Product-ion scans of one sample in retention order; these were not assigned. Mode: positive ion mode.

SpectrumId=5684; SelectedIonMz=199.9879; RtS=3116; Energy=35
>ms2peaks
	'95.0149','24'
	'98.0474','24'
	'101.1142','13'
	'120.9874','18'
	'154.1461','20'
	'156.9576','28'
	'158.9242','1000'
	'176.9726','23'
	'180.9996','18'
	'182.1518','67'

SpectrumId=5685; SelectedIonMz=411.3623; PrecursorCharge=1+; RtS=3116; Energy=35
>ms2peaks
	'163.1379','113'
	'175.1199','239'
	'177.0516','110'
	'184.9719','139'
	'310.1482','108'
	'341.3322','167'
	'375.3238','257'
	'388.0089','105'
	'393.3067','1000'
	'401.3683','105'

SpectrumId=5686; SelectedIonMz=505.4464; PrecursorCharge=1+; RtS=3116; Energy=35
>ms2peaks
	'254.9524','685'
	'312.9544','306'
	'377.3228','186'
	'395.1422','186'
	'459.1513','331'
	'475.6916','241'
	'482.8124','213'
	'487.2014','1000'
	'487.8697','422'
	'494.2903','227'

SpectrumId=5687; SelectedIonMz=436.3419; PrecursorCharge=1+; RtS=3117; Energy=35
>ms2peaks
	'167.0241','69'
	'210.8604','80'
	'278.1713','69'
	'341.1508','57'
	'391.1051','1000'
	'394.9971','110'
	'402.9121','104'
	'417.9784','385'
	'418.6880','253'
	'419.4134','117'

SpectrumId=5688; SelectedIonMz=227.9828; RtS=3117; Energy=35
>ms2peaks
	'126.8794','18'
	'169.0584','27'
	'170.9553','26'
	'186.9428','1000'
	'191.2085','33'
	'199.0954','16'
	'200.1558','15'
	'209.2129','70'
	'210.1072','38'
	'211.1962','16'

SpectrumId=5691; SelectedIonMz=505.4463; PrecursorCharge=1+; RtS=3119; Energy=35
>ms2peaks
	'205.1673','287'
	'254.9614','534'
	'313.2174','1000'
	'319.2142','209'
	'437.8307','349'
	'476.0919','308'
	'483.2167','523'
	'484.5088','269'
	'485.1444','210'
	'497.8994','699'

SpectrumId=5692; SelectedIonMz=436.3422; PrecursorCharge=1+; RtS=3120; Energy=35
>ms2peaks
	'279.1752','120'
	'343.9230','104'
	'380.2476','121'
	'383.3440','127'
	'391.1985','1000'
	'395.1932','263'
	'408.4049','101'
	'418.3484','386'
	'419.2914','133'
	'427.8485','163'

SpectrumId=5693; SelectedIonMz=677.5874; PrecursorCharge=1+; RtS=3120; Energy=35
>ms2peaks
	'361.4271','368'
	'368.9879','314'
	'427.4520','367'
	'485.3578','340'
	'490.6879','260'
	'573.6578','314'
	'607.2161','341'
	'636.1934','1000'
	'647.7234','368'
	'659.9351','287'

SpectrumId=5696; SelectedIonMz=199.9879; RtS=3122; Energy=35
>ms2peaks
	'69.9842','16'
	'82.8906','20'
	'96.9035','28'
	'112.0411','29'
	'136.0448','16'
	'158.8921','1000'
	'170.0391','16'
	'181.1202','29'
	'182.0943','36'
	'188.8862','22'

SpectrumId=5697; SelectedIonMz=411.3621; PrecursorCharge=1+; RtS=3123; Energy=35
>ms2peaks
	'173.1278','109'
	'187.1625','90'
	'211.2164','112'
	'213.1936','105'
	'323.3654','137'
	'369.7767','174'
	'370.6865','104'
	'383.4113','133'
	'393.3711','1000'
	'402.1223','160'

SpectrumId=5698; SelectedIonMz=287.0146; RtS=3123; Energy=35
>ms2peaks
	'123.1467','87'
	'128.9177','46'
	'170.9173','63'
	'199.0052','59'
	'224.9752','66'
	'241.1048','61'
	'243.0991','74'
	'245.9684','1000'
	'269.2048','636'
	'271.2285','50'

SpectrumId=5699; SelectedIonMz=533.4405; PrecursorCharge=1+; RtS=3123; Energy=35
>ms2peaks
	'399.4037','185'
	'421.0681','314'
	'487.1642','229'
	'504.9625','112'
	'515.3668','1000'
	'516.5646','172'

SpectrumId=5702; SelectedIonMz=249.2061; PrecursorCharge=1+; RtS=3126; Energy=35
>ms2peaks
	'114.9834','337'
	'116.9405','168'
	'172.9924','1000'
	'175.0768','100'
	'205.0049','33'
	'206.9832','42'
	'207.9216','39'
	'220.9695','54'
	'222.8792','20'
	'231.1570','201'

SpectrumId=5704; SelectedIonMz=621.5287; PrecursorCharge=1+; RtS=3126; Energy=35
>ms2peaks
	'295.2253','374'
	'313.2581','1000'
	'316.2444','674'
	'411.4221','527'
	'523.2070','373'
	'575.0080','640'
	'578.1821','374'
	'581.6012','425'
	'601.3872','501'
	'604.1846','323'

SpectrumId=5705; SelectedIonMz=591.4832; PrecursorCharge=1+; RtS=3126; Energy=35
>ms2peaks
	'309.3834','1000'
	'322.7657','52'
	'372.0743','40'
	'439.7425','40'
	'531.2717','86'
	'545.0231','48'
	'548.5485','55'
	'558.4976','67'
	'572.6630','44'
	'577.2004','40'

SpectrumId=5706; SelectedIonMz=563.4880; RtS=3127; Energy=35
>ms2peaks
	'255.0458','1000'
	'313.2685','247'
	'327.2642','247'
	'366.3800','329'
	'369.3977','230'
	'371.1512','241'
	'474.7200','212'
	'545.4630','566'
	'547.2316','299'
	'551.8751','433'

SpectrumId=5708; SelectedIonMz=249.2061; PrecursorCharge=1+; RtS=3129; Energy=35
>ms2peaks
	'101.0525','52'
	'114.9370','322'
	'116.9496','101'
	'173.0206','1000'
	'175.1438','93'
	'175.8597','29'
	'193.1085','45'
	'207.9585','28'
	'221.0891','27'
	'231.0537','182'

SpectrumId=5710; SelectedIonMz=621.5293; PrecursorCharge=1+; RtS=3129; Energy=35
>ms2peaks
	'234.0719','431'
	'255.0239','386'
	'383.2096','519'
	'460.2631','657'
	'563.4446','946'
	'577.6972','604'
	'603.3511','1000'
	'613.3612','610'
	'615.8308','610'

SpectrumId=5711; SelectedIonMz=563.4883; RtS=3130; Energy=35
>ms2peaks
	'172.0383','322'
	'255.2812','617'
	'312.0921','304'
	'313.2213','1000'
	'325.3991','531'
	'375.3711','466'
	'453.1036','377'
	'505.4882','286'
	'545.0764','838'
	'554.8568','267'

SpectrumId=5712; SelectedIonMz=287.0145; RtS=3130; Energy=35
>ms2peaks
	'169.1177','42'
	'171.0524','49'
	'175.0873','53'
	'241.1218','150'
	'244.0919','46'
	'245.9490','1000'
	'268.1676','480'
	'269.2466','624'
	'270.2759','50'
	'278.2260','46'

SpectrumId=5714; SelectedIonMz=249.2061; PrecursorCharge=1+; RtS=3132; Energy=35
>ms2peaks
	'100.8982','47'
	'109.0224','17'
	'114.9777','237'
	'116.9511','146'
	'173.0206','1000'
	'174.9600','53'
	'189.1407','34'
	'204.8642','17'
	'207.9361','37'
	'231.1342','135'

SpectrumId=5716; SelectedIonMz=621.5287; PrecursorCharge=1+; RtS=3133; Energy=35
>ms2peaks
	'269.1438','161'
	'313.0135','1000'
	'321.3271','265'
	'407.2079','174'
	'433.0189','263'
	'488.1186','174'
	'573.1027','601'
	'585.9171','176'
	'602.9169','263'
	'603.6102','740'

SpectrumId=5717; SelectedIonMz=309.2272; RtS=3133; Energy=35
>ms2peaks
	'116.9620','792'
	'175.0102','1000'
	'193.0678','307'
	'233.1331','205'
	'248.7316','75'
	'251.1615','280'
	'267.9469','392'
	'273.2183','94'
	'285.9786','87'
	'291.2821','867'

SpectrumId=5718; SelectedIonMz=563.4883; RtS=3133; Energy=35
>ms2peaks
	'183.1369','758'
	'233.1356','878'
	'255.0292','940'
	'313.1240','876'
	'384.8828','757'
	'415.0629','1000'
	'463.2645','819'
	'477.7006','818'
	'518.0464','755'
	'545.5269','878'

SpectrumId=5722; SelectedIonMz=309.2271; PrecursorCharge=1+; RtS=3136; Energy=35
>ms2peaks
	'116.9801','770'
	'119.0967','86'
	'174.9001','930'
	'193.1114','293'
	'231.2904','77'
	'233.0780','324'
	'249.2900','84'
	'251.1416','119'
	'267.8955','292'
	'291.1588','1000'

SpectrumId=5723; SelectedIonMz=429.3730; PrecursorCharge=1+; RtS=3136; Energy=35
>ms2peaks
	'135.1505','64'
	'137.0115','45'
	'157.1853','60'
	'177.1460','72'
	'315.6855','54'
	'323.3969','42'
	'371.2267','59'
	'409.4912','43'
	'411.4344','1000'
	'415.0834','47'

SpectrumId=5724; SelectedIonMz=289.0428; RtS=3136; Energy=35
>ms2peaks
	'171.1584','147'
	'227.1246','199'
	'243.2975','197'
	'245.0087','112'
	'246.1387','1000'
	'248.0706','588'
	'253.1317','112'
	'261.1156','201'
	'268.3105','127'
	'271.2416','866'

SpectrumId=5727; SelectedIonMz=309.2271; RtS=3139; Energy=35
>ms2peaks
	'116.9434','620'
	'174.9701','651'
	'193.0868','211'
	'233.0598','382'
	'251.1764','260'
	'267.9264','265'
	'285.8668','112'
	'288.7327','82'
	'291.1193','1000'
	'297.3648','101'

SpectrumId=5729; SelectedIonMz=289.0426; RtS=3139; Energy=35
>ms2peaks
	'155.9373','51'
	'173.1330','63'
	'217.1821','123'
	'225.0773','61'
	'229.1630','71'
	'244.0719','44'
	'245.9874','1000'
	'247.0424','85'
	'248.0489','349'
	'271.1344','282'

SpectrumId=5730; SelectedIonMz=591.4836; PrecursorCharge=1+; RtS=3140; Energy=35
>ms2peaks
	'283.0079','74'
	'309.3608','1000'
	'473.2653','80'
	'489.3817','347'
	'493.5403','169'
	'548.0900','73'
	'567.9016','109'
	'574.4962','277'
	'583.1661','144'

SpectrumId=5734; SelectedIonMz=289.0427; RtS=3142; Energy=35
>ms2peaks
	'120.8316','102'
	'135.0894','91'
	'136.8553','90'
	'243.2083','244'
	'246.0860','1000'
	'248.1183','685'
	'253.2750','152'
	'261.1597','193'
	'270.2593','553'
	'271.1695','879'

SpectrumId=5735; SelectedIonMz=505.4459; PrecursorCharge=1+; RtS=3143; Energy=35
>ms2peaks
	'233.1097','447'
	'254.9671','656'
	'311.3303','326'
	'313.1606','350'
	'447.3782','531'
	'461.1926','371'
	'462.1794','424'
	'481.8462','351'
	'487.3165','1000'
	'494.8208','307'

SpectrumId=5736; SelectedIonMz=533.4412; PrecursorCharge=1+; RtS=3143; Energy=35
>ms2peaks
	'282.2847','182'
	'341.2795','349'
	'415.8858','222'
	'461.1242','300'
	'470.9109','201'
	'487.3835','276'
	'502.8759','262'
	'505.6822','323'
	'515.3181','1000'
	'516.2958','385'

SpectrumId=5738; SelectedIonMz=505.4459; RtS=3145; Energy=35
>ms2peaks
	'160.9453','139'
	'214.8874','138'
	'254.9323','309'
	'276.0815','167'
	'313.1455','339'
	'431.2889','119'
	'447.1804','158'
	'476.0972','186'
	'486.8872','210'
	'487.9626','1000'

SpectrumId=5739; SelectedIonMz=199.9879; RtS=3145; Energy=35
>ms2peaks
	'82.9716','33'
	'94.9017','20'
	'97.9523','29'
	'107.9386','12'
	'110.9855','14'
	'121.0699','15'
	'158.8713','1000'
	'172.1323','14'
	'180.9941','11'
	'181.9871','67'

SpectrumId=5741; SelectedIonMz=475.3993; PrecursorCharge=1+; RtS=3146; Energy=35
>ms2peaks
	'325.6672','104'
	'340.9383','75'
	'365.2221','170'
	'415.8987','157'
	'429.0957','143'
	'436.4422','320'
	'447.0586','339'
	'455.3321','225'
	'456.7095','647'
	'457.4403','1000'

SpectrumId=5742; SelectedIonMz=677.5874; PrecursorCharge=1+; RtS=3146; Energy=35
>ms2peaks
	'236.0306','128'
	'271.1328','179'
	'310.3839','162'
	'482.7532','145'
	'545.2661','179'
	'547.2545','179'
	'583.5328','213'
	'631.8452','196'
	'650.2155','297'
	'659.4217','1000'

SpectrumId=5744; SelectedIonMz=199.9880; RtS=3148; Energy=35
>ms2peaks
	'82.0538','20'
	'92.9769','17'
	'97.9754','42'
	'112.0992','11'
	'122.0897','23'
	'158.9472','1000'
	'176.9091','22'
	'179.1661','12'
	'181.1150','11'
	'182.0363','70'

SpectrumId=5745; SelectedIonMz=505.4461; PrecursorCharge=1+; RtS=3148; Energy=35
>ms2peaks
	'193.0363','381'
	'227.2690','271'
	'255.1295','964'
	'313.1083','822'
	'344.7816','439'
	'419.3289','291'
	'429.1154','271'
	'459.1853','508'
	'482.4422','381'
	'487.3651','1000'

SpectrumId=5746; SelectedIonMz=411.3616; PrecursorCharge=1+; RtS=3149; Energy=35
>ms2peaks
	'189.0811','136'
	'271.3034','72'
	'295.1479','62'
	'306.7600','62'
	'336.9600','74'
	'369.2039','77'
	'370.2432','318'
	'383.6534','61'
	'392.7548','192'
	'393.4270','1000'

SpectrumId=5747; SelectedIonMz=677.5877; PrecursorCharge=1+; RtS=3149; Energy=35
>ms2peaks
	'310.9089','373'
	'331.8277','237'
	'349.3449','371'
	'369.1173','1000'
	'596.2355','707'
	'614.2470','305'
	'626.8876','395'
	'629.3710','395'
	'635.3445','260'
	'665.0004','604'

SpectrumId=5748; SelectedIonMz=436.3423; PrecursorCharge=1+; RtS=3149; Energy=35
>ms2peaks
	'281.1613','101'
	'325.8743','101'
	'390.1484','196'
	'391.1457','1000'
	'395.2033','204'
	'399.9394','138'
	'413.7617','107'
	'416.0059','95'
	'418.6807','450'
	'427.3897','105'

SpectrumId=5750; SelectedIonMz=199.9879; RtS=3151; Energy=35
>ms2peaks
	'82.8797','21'
	'84.0553','22'
	'97.0574','23'
	'97.9602','29'
	'99.8850','26'
	'122.0072','30'
	'158.9367','1000'
	'171.1665','37'
	'181.0633','31'
	'182.0340','69'

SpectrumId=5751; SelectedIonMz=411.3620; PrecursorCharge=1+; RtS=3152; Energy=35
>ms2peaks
	'157.0834','137'
	'158.9796','146'
	'173.1261','84'
	'183.1685','92'
	'187.0215','113'
	'189.0002','83'
	'215.2599','108'
	'323.3211','119'
	'370.2838','81'
	'393.2082','1000'

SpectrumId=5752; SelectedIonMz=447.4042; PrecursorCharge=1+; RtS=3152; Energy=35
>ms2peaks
	'271.1851','283'
	'297.3064','472'
	'313.1454','677'
	'344.1968','604'
	'411.3351','655'
	'414.0348','348'
	'419.3791','693'
	'427.1764','661'
	'429.4443','1000'
	'438.1271','284'

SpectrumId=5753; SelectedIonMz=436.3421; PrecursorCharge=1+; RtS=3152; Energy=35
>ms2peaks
	'197.0420','78'
	'217.1006','90'
	'271.2743','67'
	'307.2343','68'
	'373.2223','118'
	'378.2337','72'
	'391.1295','1000'
	'392.9930','68'
	'418.2508','575'
	'427.7164','60'

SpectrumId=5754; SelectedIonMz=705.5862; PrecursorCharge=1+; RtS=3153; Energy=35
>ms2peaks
	'475.1740','199'
	'656.4908','256'
	'659.3464','350'
	'673.3563','513'
	'676.8116','199'
	'685.6119','180'
	'687.1624','1000'

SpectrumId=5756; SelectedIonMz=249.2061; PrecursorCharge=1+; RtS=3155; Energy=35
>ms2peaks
	'114.9700','354'
	'116.9880','136'
	'132.8646','27'
	'173.0109','1000'
	'174.9322','113'
	'191.0069','59'
	'193.2268','79'
	'207.0188','32'
	'208.0481','49'
	'231.0453','219'

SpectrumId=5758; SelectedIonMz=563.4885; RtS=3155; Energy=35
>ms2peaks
	'290.8895','251'
	'331.3274','383'
	'370.7404','948'
	'451.5508','282'
	'471.9862','210'
	'481.0324','456'
	'482.5765','210'
	'505.5079','264'
	'511.3339','406'
	'545.1108','1000'

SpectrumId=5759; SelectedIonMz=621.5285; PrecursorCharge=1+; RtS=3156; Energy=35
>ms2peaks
	'255.2948','268'
	'313.3314','738'
	'325.3229','248'
	'523.6516','321'
	'557.1800','376'
	'565.4822','269'
	'575.0700','420'
	'585.2709','312'
	'603.0500','537'
	'603.6788','1000'

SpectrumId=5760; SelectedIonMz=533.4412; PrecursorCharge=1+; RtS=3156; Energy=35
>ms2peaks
	'191.1865','224'
	'282.3069','886'
	'392.2059','320'
	'436.0571','204'
	'454.3953','224'
	'499.3351','321'
	'514.8173','321'
	'515.5715','1000'

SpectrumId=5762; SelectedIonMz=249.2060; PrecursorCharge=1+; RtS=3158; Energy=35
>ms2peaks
	'100.9886','104'
	'114.9407','362'
	'116.9793','133'
	'133.1635','40'
	'173.0565','1000'
	'174.9895','100'
	'191.0519','54'
	'203.0559','38'
	'221.1862','44'
	'231.1130','167'

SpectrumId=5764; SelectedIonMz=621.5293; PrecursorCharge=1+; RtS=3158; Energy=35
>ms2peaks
	'196.9604','329'
	'255.0763','288'
	'313.1787','1000'
	'370.2875','255'
	'488.2762','271'
	'508.4593','239'
	'590.5463','302'
	'602.6641','510'
	'603.7618','477'
	'612.4713','351'

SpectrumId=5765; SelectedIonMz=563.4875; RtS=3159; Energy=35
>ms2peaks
	'291.1342','208'
	'371.2784','173'
	'517.2165','567'
	'519.1156','144'
	'521.7701','389'
	'535.5755','183'
	'536.4661','320'
	'545.7065','201'
	'546.3753','1000'
	'554.7435','183'

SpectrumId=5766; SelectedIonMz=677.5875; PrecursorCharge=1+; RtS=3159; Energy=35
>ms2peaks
	'217.0945','364'
	'311.2073','699'
	'323.3672','363'
	'385.4665','292'
	'445.2917','443'
	'463.2798','294'
	'642.3340','466'
	'645.3470','707'
	'656.1598','397'
	'659.3558','1000'

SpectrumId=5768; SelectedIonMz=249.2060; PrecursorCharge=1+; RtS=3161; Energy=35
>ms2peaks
	'100.8997','58'
	'114.9594','256'
	'116.9658','122'
	'161.0335','25'
	'173.0301','1000'
	'175.0569','210'
	'193.0732','87'
	'207.0704','25'
	'221.0955','38'
	'231.0714','246'

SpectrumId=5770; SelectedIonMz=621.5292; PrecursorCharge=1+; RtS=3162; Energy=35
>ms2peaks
	'255.0986','428'
	'340.3917','388'
	'383.3014','991'
	'445.1423','950'
	'546.1559','429'
	'561.3178','388'
	'579.7536','1000'
	'593.1844','388'
	'602.1875','754'
	'613.9899','401'

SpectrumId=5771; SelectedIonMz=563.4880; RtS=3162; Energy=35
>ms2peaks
	'255.0917','461'
	'313.2650','959'
	'324.3907','353'
	'398.1929','378'
	'447.4611','353'
	'515.4932','418'
	'517.1808','590'
	'533.4455','400'
	'545.0026','876'
	'546.0665','1000'

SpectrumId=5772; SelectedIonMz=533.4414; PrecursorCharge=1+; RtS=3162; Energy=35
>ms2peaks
	'283.1021','179'
	'306.1077','179'
	'394.3726','179'
	'473.3377','180'
	'474.1459','247'
	'475.5675','230'
	'505.4616','496'
	'515.0593','1000'

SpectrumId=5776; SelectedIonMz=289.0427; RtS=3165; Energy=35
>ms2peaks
	'162.9065','169'
	'171.1557','149'
	'179.0740','114'
	'189.0363','124'
	'229.0756','103'
	'246.0921','1000'
	'248.0343','516'
	'253.1776','183'
	'270.2539','329'
	'271.2375','859'

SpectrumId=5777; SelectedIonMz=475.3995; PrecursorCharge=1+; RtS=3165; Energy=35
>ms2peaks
	'192.9828','191'
	'255.1089','190'
	'279.1616','172'
	'325.2011','578'
	'394.2110','469'
	'416.1905','281'
	'429.1541','1000'
	'433.9818','469'
	'447.3326','415'
	'462.9869','374'

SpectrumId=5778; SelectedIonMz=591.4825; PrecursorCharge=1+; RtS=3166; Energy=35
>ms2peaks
	'283.1632','292'
	'331.7009','162'
	'464.3501','151'
	'479.3082','117'
	'503.5108','114'
	'563.3769','185'
	'564.7490','126'
	'573.3290','1000'
	'574.5255','138'

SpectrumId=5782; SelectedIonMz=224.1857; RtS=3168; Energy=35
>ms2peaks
	'162.0605','13'
	'179.9232','16'
	'181.8030','12'
	'182.8896','1000'
	'196.2321','15'
	'200.8241','58'
	'203.8128','11'
	'207.0944','581'
	'208.0790','43'

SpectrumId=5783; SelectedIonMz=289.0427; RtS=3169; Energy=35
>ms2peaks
	'151.1728','130'
	'191.1906','117'
	'243.2390','269'
	'245.9976','1000'
	'247.3096','309'
	'248.1168','414'
	'260.1193','101'
	'270.3343','466'
	'271.1439','964'
	'272.2047','86'

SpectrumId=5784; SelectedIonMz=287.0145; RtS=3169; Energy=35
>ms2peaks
	'125.1407','29'
	'177.1730','39'
	'225.1731','81'
	'227.1031','37'
	'240.8692','70'
	'244.1000','35'
	'245.9857','1000'
	'251.0287','33'
	'268.2435','451'
	'269.2853','436'

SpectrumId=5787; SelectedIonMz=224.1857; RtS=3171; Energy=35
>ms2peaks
	'169.0471','13'
	'182.9779','1000'
	'200.9207','26'
	'206.1593','43'
	'207.1145','677'
	'208.0570','67'

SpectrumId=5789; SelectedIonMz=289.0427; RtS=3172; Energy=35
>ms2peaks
	'170.9947','90'
	'184.9686','84'
	'225.1950','89'
	'229.1070','74'
	'242.9373','99'
	'246.0210','982'
	'247.2781','372'
	'247.9871','506'
	'259.2224','69'
	'271.2159','1000'

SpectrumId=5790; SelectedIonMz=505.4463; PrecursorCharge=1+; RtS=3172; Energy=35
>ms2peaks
	'255.2812','685'
	'310.3563','519'
	'313.1509','519'
	'325.2683','485'
	'345.2089','484'
	'444.1321','1000'
	'447.2913','517'
	'459.0090','515'
	'459.8151','485'
	'488.1892','849'

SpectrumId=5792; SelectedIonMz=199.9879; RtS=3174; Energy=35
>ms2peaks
	'70.9768','22'
	'81.9020','26'
	'82.9267','19'
	'109.8959','14'
	'121.9909','25'
	'139.0310','13'
	'158.8385','1000'
	'181.0592','27'
	'182.0474','79'
	'183.0981','15'

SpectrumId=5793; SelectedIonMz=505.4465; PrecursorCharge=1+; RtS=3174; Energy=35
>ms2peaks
	'223.2796','558'
	'233.0451','286'
	'269.3329','435'
	'309.9692','334'
	'313.3041','628'
	'355.2635','311'
	'431.2313','286'
	'482.1605','311'
	'487.2361','1000'
	'488.0263','311'

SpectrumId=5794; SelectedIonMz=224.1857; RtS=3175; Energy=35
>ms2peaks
	'182.8559','1000'
	'200.9805','59'
	'205.8290','17'
	'207.0833','565'
	'208.0848','79'
	'209.8988','25'
	'212.2358','20'

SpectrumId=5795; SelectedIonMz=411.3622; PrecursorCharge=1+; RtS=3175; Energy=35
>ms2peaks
	'142.1867','482'
	'199.0704','866'
	'238.9664','731'
	'271.0468','865'
	'306.1905','659'
	'310.2689','1000'
	'366.3761','768'
	'370.0672','890'
	'381.3767','456'
	'402.1474','954'

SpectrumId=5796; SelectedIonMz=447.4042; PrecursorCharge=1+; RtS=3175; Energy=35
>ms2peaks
	'147.1815','185'
	'288.9980','128'
	'297.2839','203'
	'361.1786','138'
	'387.4601','138'
	'411.4044','1000'
	'419.4110','147'
	'429.3910','350'
	'431.4852','146'
	'433.9863','148'

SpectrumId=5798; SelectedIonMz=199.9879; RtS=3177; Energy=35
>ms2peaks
	'71.9200','12'
	'98.1093','11'
	'111.0127','20'
	'122.0264','16'
	'129.0023','13'
	'158.8727','1000'
	'171.9474','16'
	'181.1022','24'
	'182.1387','59'

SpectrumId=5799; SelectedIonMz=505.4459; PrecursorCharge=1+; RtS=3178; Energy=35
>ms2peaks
	'170.8181','263'
	'174.9745','244'
	'231.1528','263'
	'313.2217','719'
	'371.0639','849'
	'404.8675','429'
	'407.0730','267'
	'459.6975','242'
	'475.2272','263'
	'487.1266','1000'

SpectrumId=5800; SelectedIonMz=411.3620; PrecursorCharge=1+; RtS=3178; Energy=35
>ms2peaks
	'123.1077','57'
	'131.0922','111'
	'157.1097','194'
	'164.9487','70'
	'233.2201','74'
	'271.1871','108'
	'295.3454','123'
	'322.1423','94'
	'370.2086','189'
	'393.3396','1000'

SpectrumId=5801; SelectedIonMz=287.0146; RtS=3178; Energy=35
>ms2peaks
	'95.0251','51'
	'124.9674','63'
	'130.9071','42'
	'132.9847','67'
	'159.0803','60'
	'222.8530','48'
	'246.1048','1000'
	'250.2984','52'
	'259.2036','153'
	'269.2091','679'

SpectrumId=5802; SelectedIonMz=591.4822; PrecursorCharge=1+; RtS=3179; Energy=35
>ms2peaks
	'224.9398','59'
	'309.3206','1000'
	'345.2269','46'
	'487.2715','76'
	'526.1363','90'
	'533.6587','68'
	'549.5409','119'
	'555.1987','64'
	'573.7303','166'
	'576.1651','68'

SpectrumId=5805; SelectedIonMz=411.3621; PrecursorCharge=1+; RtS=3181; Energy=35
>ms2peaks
	'157.1431','214'
	'175.1930','125'
	'197.1098','117'
	'225.0624','89'
	'239.2568','119'
	'370.1736','299'
	'371.8343','86'
	'383.4286','102'
	'393.2004','1000'
	'394.2307','112'

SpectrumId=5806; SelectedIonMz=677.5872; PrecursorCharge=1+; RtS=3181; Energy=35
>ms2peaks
	'311.2485','335'
	'369.1613','499'
	'399.1840','280'
	'486.1733','261'
	'498.4565','241'
	'561.4653','221'
	'579.2894','539'
	'590.7388','288'
	'641.7277','260'
	'659.3474','1000'

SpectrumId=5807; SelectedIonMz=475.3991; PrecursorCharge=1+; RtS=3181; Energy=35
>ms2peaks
	'142.8820','204'
	'163.1394','190'
	'195.0484','233'
	'207.0817','138'
	'317.3597','219'
	'434.4983','176'
	'439.9474','367'
	'447.3642','204'
	'455.4129','162'
	'457.2781','1000'

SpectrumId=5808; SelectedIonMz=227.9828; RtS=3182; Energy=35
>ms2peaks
	'95.0273','17'
	'142.9119','13'
	'155.9983','15'
	'167.0729','38'
	'169.1507','18'
	'170.0893','20'
	'186.8520','1000'
	'204.9646','28'
	'206.9938','20'
	'209.1742','143'

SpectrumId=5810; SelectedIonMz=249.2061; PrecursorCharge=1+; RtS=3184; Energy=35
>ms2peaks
	'101.0689','16'
	'114.9318','251'
	'116.9676','109'
	'173.0307','1000'
	'175.1025','136'
	'192.9861','74'
	'202.9924','38'
	'208.1298','24'
	'220.9807','38'
	'231.1141','157'

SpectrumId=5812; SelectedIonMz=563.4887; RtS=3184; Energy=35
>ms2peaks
	'255.2721','393'
	'313.1907','303'
	'324.3925','371'
	'337.2976','365'
	'371.0137','303'
	'419.5005','303'
	'453.2182','348'
	'482.3239','484'
	'541.1279','764'
	'545.0378','1000'

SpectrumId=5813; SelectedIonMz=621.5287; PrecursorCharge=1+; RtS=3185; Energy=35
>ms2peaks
	'254.8303','249'
	'300.1844','220'
	'429.1472','382'
	'439.3094','355'
	'560.8549','243'
	'575.8848','243'
	'580.1746','1000'

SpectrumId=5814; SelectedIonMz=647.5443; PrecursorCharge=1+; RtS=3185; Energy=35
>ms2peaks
	'309.3752','263'
	'519.8780','158'
	'549.2817','263'
	'584.2965','389'
	'589.2686','491'
	'600.9395','472'
	'602.2924','263'
	'603.3678','221'
	'629.3688','1000'

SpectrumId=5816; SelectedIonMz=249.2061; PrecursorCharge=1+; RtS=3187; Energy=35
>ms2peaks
	'114.9371','240'
	'117.0440','120'
	'172.9702','1000'
	'175.1071','124'
	'192.9393','56'
	'203.1826','57'
	'207.0536','32'
	'207.8652','87'
	'220.8175','41'
	'231.1078','171'

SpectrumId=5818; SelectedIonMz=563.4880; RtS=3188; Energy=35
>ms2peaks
	'175.2085','455'
	'251.2034','1000'
	'255.0174','943'
	'299.2089','698'
	'310.6636','882'
	'313.3674','577'
	'535.0917','821'
	'535.8071','941'
	'544.3947','931'
	'554.3749','455'

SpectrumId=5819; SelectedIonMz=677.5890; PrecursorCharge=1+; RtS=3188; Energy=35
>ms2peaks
	'427.0044','470'
	'503.5711','432'
	'549.4898','605'
	'632.0446','692'
	'633.2073','469'
	'659.2152','908'
	'663.3090','1000'

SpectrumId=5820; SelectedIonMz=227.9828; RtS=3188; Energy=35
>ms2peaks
	'155.1078','20'
	'170.1848','22'
	'170.9708','11'
	'185.0559','27'
	'186.9010','1000'
	'200.2204','12'
	'201.1880','11'
	'207.2463','92'
	'210.0508','60'

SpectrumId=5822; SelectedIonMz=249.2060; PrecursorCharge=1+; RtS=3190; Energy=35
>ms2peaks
	'100.9064','60'
	'114.9324','301'
	'117.0060','91'
	'135.0208','29'
	'173.0024','1000'
	'175.0219','90'
	'192.9861','39'
	'207.0945','41'
	'207.8922','73'
	'231.1298','131'

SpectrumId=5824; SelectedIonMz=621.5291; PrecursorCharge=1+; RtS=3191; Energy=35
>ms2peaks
	'206.2196','325'
	'291.2479','277'
	'313.3148','456'
	'371.0000','506'
	'517.9360','249'
	'525.0609','830'
	'538.3304','351'
	'593.8238','1000'
	'603.6500','247'

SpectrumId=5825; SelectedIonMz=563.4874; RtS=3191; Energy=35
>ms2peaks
	'175.1103','277'
	'195.1216','223'
	'254.7643','359'
	'312.8171','1000'
	'324.3404','427'
	'371.0364','517'
	'477.6761','277'
	'542.2940','455'
	'545.1668','456'
	'554.2139','776'

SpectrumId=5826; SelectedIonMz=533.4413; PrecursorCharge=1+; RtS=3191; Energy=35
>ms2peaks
	'237.2413','326'
	'402.4256','200'
	'421.2719','221'
	'488.3745','482'
	'490.1257','262'
	'505.3849','346'
	'510.3931','648'
	'515.0949','1000'
	'518.2209','574'
	'524.1509','221'

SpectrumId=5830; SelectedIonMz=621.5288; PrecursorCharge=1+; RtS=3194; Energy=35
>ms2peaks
	'254.7631','739'
	'341.3009','513'
	'355.2715','381'
	'365.0677','963'
	'429.9458','688'
	'565.2015','820'
	'576.2663','426'
	'580.8224','397'
	'600.6174','650'
	'611.9941','1000'

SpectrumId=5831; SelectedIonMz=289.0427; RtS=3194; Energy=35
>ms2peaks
	'163.1064','77'
	'188.9847','97'
	'201.2128','134'
	'231.0889','92'
	'246.0298','936'
	'248.0037','275'
	'260.0516','92'
	'270.1414','347'
	'271.2836','1000'
	'279.8235','166'

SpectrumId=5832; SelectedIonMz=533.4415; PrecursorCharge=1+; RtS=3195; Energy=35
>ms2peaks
	'371.4086','756'
	'374.8634','554'
	'380.2210','614'
	'450.3510','521'
	'475.4457','454'
	'487.6585','487'
	'489.8084','638'
	'497.7889','1000'
	'500.7411','554'
	'524.1614','453'

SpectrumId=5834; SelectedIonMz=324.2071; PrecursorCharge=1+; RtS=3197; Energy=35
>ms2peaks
	'212.1093','37'
	'268.1371','1000'

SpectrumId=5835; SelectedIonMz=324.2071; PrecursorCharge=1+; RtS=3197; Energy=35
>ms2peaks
	'212.1392','39'
	'213.2254','19'
	'268.1508','1000'
	'269.1641','545'
	'284.0759','14'
	'307.3311','55'

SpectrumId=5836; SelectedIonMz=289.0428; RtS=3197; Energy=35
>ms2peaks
	'123.0665','162'
	'153.9536','118'
	'164.9608','76'
	'201.2533','122'
	'246.1142','1000'
	'247.8814','532'
	'253.3192','116'
	'261.2307','85'
	'270.2313','462'
	'271.2178','766'

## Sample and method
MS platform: LTQ-FT (Thermo Fisher Scientific)
Sample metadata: blank or medium control
Dataset: LC-MS analysis of parsley
